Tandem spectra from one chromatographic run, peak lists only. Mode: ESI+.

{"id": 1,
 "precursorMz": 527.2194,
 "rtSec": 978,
 "ions": [[163.039,100],[164.042,12],[181.051,4],[207.028,2],[219.064,4],[303.195,4],[304.215,4],[327.116,2],[329.173,20],[330.176,4],[346.174,3],[347.181,10],[381.092,4],[507.224,4],[508.210,3],[509.214,74],[510.221,28],[511.222,5]]}

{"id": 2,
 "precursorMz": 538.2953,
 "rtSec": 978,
 "ions": [[131.068,14],[177.057,18],[221.079,79],[222.086,17],[245.077,14],[313.176,63],[314.184,14],[331.192,100],[332.197,22],[349.195,13],[373.207,53],[391.208,30],[433.235,15],[443.244,81],[444.250,29],[485.238,21],[503.264,46],[504.272,15]]}

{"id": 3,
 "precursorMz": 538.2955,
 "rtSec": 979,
 "ions": [[177.053,19],[207.065,14],[221.079,84],[313.180,64],[314.183,22],[331.189,100],[332.193,24],[349.199,21],[373.202,65],[374.201,23],[391.218,28],[433.229,22],[443.242,100],[444.245,39],[461.241,15],[485.252,41],[486.263,12],[503.263,43]]}

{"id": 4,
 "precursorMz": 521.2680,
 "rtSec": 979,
 "ions": [[131.069,20],[203.070,22],[221.081,100],[222.088,14],[235.096,14],[245.082,15],[247.100,15],[313.182,95],[314.188,22],[331.189,93],[332.197,19],[373.202,57],[391.219,15],[443.244,52],[444.248,12],[485.253,22],[503.270,12],[503.313,12]]}

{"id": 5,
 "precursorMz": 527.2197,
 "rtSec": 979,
 "ions": [[135.041,2],[163.038,100],[164.044,6],[181.049,5],[219.063,3],[329.176,18],[330.185,3],[345.171,2],[347.189,7],[348.188,3],[381.099,8],[491.201,2],[507.185,2],[508.208,2],[509.214,85],[509.372,5],[510.222,32],[511.219,6]]}

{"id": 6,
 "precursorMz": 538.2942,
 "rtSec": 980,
 "ions": [[203.070,12],[221.080,67],[313.179,64],[314.181,13],[331.190,100],[332.194,18],[349.203,15],[373.199,46],[374.200,17],[391.207,26],[425.233,13],[433.220,13],[443.243,90],[444.244,25],[485.258,35],[486.257,15],[503.262,38],[504.259,17]]}

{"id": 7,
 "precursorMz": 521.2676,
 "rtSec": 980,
 "ions": [[203.071,17],[207.065,12],[221.080,100],[245.078,16],[257.119,14],[313.179,87],[314.184,20],[331.191,98],[332.195,23],[355.192,16],[373.201,51],[374.202,13],[391.213,16],[443.243,58],[444.242,18],[485.259,25],[486.255,13],[503.268,17]]}

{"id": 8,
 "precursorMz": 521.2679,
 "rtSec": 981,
 "ions": [[131.070,14],[203.070,20],[207.065,15],[221.081,81],[245.080,17],[257.117,13],[313.179,84],[314.188,21],[331.189,100],[332.196,21],[373.201,52],[391.210,21],[425.232,14],[433.224,15],[443.241,50],[444.250,14],[485.254,20],[503.263,13]]}

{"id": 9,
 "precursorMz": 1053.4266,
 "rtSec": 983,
 "ions": [[163.037,13],[347.182,5],[507.195,10],[508.204,9],[509.214,100],[509.374,7],[510.222,34],[511.210,10],[511.324,4],[525.214,15],[526.218,7],[527.228,92],[528.233,35],[1017.419,12],[1018.481,4],[1035.427,4],[1035.498,5],[1036.430,4]]}

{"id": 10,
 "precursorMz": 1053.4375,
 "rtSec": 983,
 "ions": [[163.039,18],[164.048,4],[507.188,5],[508.196,5],[509.216,83],[510.216,22],[511.223,8],[525.222,14],[526.211,12],[526.349,3],[527.229,100],[528.234,28],[529.226,5],[536.299,3],[1017.427,5],[1018.418,5],[1018.558,3],[1035.418,5]]}

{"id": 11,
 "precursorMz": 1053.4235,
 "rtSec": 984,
 "ions": [[163.039,15],[346.168,5],[347.197,6],[507.203,12],[509.217,90],[510.219,34],[510.321,8],[525.193,13],[526.216,8],[527.231,100],[528.226,42],[529.234,13],[690.263,6],[1017.358,7],[1017.436,11],[1018.426,6],[1035.439,7]]}

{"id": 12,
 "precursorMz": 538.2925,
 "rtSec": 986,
 "ions": [[131.073,12],[221.082,75],[222.082,15],[313.179,68],[314.182,15],[331.189,100],[332.191,21],[349.197,21],[373.199,52],[374.207,12],[391.211,25],[425.233,14],[443.240,95],[444.244,28],[461.243,12],[485.247,31],[503.263,42],[504.270,12]]}

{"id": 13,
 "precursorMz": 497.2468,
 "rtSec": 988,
 "ions": [[104.107,29],[117.031,3],[145.027,5],[163.046,6],[177.054,100],[178.059,16],[178.113,3],[179.064,3],[184.075,33],[185.081,5],[193.089,6],[195.065,5],[231.101,6],[245.115,3],[301.179,11],[302.174,9],[303.194,7],[497.249,5]]}

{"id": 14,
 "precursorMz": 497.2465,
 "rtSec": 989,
 "ions": [[104.107,25],[109.108,2],[145.026,5],[163.042,6],[177.054,100],[178.057,13],[179.071,5],[184.074,27],[193.082,7],[195.068,6],[217.084,4],[223.162,2],[231.099,3],[301.180,8],[302.177,4],[303.195,7],[495.246,3],[497.254,4]]}

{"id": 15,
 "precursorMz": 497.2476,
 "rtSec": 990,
 "ions": [[86.098,3],[104.108,20],[105.108,3],[145.027,9],[163.040,3],[177.055,100],[178.058,12],[179.069,3],[184.072,22],[193.086,5],[195.067,7],[301.179,11],[302.188,3],[303.197,7],[304.197,3],[478.334,3],[495.252,3],[497.249,4]]}

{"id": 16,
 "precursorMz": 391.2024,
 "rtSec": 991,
 "ions": [[69.069,16],[109.099,19],[189.056,21],[190.060,10],[203.073,75],[204.075,19],[205.093,16],[207.058,22],[221.081,48],[231.106,15],[243.101,11],[245.133,11],[257.122,28],[295.169,12],[313.179,100],[314.184,22],[331.184,21],[376.261,28]]}

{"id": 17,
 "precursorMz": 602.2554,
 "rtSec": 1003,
 "ions": [[163.040,100],[164.045,11],[177.055,47],[321.200,5],[327.203,7],[507.199,11],[507.299,6]]}

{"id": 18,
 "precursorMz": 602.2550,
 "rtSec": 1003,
 "ions": [[145.032,6],[163.040,100],[164.045,12],[165.046,4],[177.057,24],[247.219,5],[345.162,5],[363.178,4],[363.265,4],[507.210,11],[508.216,6],[525.225,4]]}

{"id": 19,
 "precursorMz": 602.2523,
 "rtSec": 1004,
 "ions": [[119.090,3],[163.039,100],[164.041,17],[165.050,4],[177.057,19],[191.067,3],[235.163,3],[263.197,3],[317.252,4],[327.170,4],[345.184,4],[489.188,3],[505.173,3],[507.204,9],[508.211,4],[509.256,3]]}

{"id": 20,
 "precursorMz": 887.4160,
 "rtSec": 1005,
 "ions": [[163.038,12],[261.076,3],[281.175,3],[301.180,7],[302.188,4],[303.206,3],[319.195,6],[321.193,3],[322.204,2],[447.215,3],[479.210,2],[481.230,4],[491.203,5],[681.262,2],[827.376,5],[869.380,5],[869.472,2],[887.419,100]]}

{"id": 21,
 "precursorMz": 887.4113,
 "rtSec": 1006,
 "ions": [[163.040,4],[301.182,9],[302.184,3],[319.191,7],[319.242,2],[363.137,2],[365.117,4],[372.191,3],[381.203,3],[479.218,3],[481.229,4],[809.401,3],[827.412,5],[828.382,3],[869.392,4],[869.522,3],[870.414,3],[887.418,100]]}

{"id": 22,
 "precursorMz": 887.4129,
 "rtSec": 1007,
 "ions": [[163.042,4],[191.064,3],[299.161,4],[301.175,9],[303.186,5],[303.221,4],[319.189,8],[371.181,3],[479.200,3],[480.215,4],[481.203,4],[491.200,4],[551.299,3],[809.368,5],[824.646,3],[827.386,4],[827.499,3],[887.425,100]]}

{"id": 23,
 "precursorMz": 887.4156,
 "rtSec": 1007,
 "ions": [[163.040,8],[234.117,3],[301.173,9],[303.188,5],[303.235,3],[319.196,3],[321.206,3],[464.235,3],[479.200,3],[481.227,5],[481.303,3],[491.206,5],[791.199,3],[809.374,3],[810.395,3],[869.398,4],[871.421,3],[887.421,100]]}

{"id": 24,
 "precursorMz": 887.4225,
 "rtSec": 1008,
 "ions": [[163.037,6],[301.185,6],[303.196,7],[319.189,5],[321.196,10],[322.226,4],[341.178,4],[353.109,4],[381.082,4],[464.211,4],[479.181,4],[481.223,8],[491.201,8],[509.224,6],[509.305,4],[827.397,5],[869.493,4],[887.425,100]]}

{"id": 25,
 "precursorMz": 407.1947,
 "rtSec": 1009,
 "ions": [[79.056,5],[203.067,6],[219.062,11],[221.080,13],[235.118,6],[237.086,6],[313.178,18],[329.171,10],[331.188,16],[389.194,100],[390.195,38],[391.202,9]]}

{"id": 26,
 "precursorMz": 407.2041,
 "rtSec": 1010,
 "ions": [[95.084,4],[161.102,3],[202.123,3],[203.072,5],[219.062,12],[220.074,5],[221.082,3],[231.057,3],[237.080,3],[329.176,8],[330.181,4],[330.225,3],[331.193,6],[387.167,4],[389.196,100],[390.197,33]]}

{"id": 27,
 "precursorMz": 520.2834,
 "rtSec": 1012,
 "ions": [[104.106,35],[184.071,67],[217.121,10],[221.082,32],[225.131,10],[245.076,11],[281.190,100],[282.193,12],[282.240,9],[313.181,34],[323.204,30],[324.192,9],[331.189,42],[332.190,12],[373.198,29],[433.228,11],[443.245,15],[485.249,17]]}

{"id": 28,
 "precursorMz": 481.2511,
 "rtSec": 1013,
 "ions": [[81.112,3],[119.050,5],[131.060,4],[147.045,100],[147.108,4],[148.047,11],[163.042,10],[205.085,6],[219.104,3],[281.184,3],[301.171,4],[331.226,3],[347.185,3]]}

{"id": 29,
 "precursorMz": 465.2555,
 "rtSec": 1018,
 "ions": [[91.054,21],[105.072,7],[109.099,7],[119.089,23],[147.080,100],[148.084,11],[193.085,20],[194.091,11],[217.093,8],[231.100,18],[245.107,7],[283.167,12],[296.133,8],[301.174,36],[302.179,7],[389.235,34],[390.229,8],[447.242,7]]}

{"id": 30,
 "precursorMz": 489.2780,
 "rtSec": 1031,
 "ions": [[95.085,8],[115.072,14],[161.094,10],[191.069,12],[203.069,13],[205.088,53],[206.090,14],[227.141,17],[231.099,10],[241.122,14],[255.136,9],[255.175,11],[297.187,100],[298.193,24],[315.199,28],[357.208,28],[358.210,11],[375.216,29]]}

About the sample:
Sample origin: Eremophila scaberula
Instrument: micrOTOF-Q II
Study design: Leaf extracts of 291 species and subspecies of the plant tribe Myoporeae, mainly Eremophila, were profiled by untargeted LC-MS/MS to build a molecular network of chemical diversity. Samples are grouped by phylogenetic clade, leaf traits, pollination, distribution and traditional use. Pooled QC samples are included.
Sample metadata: phylogenetic clade: h14; setting: southwestern temperate; material: leaf extract
Study: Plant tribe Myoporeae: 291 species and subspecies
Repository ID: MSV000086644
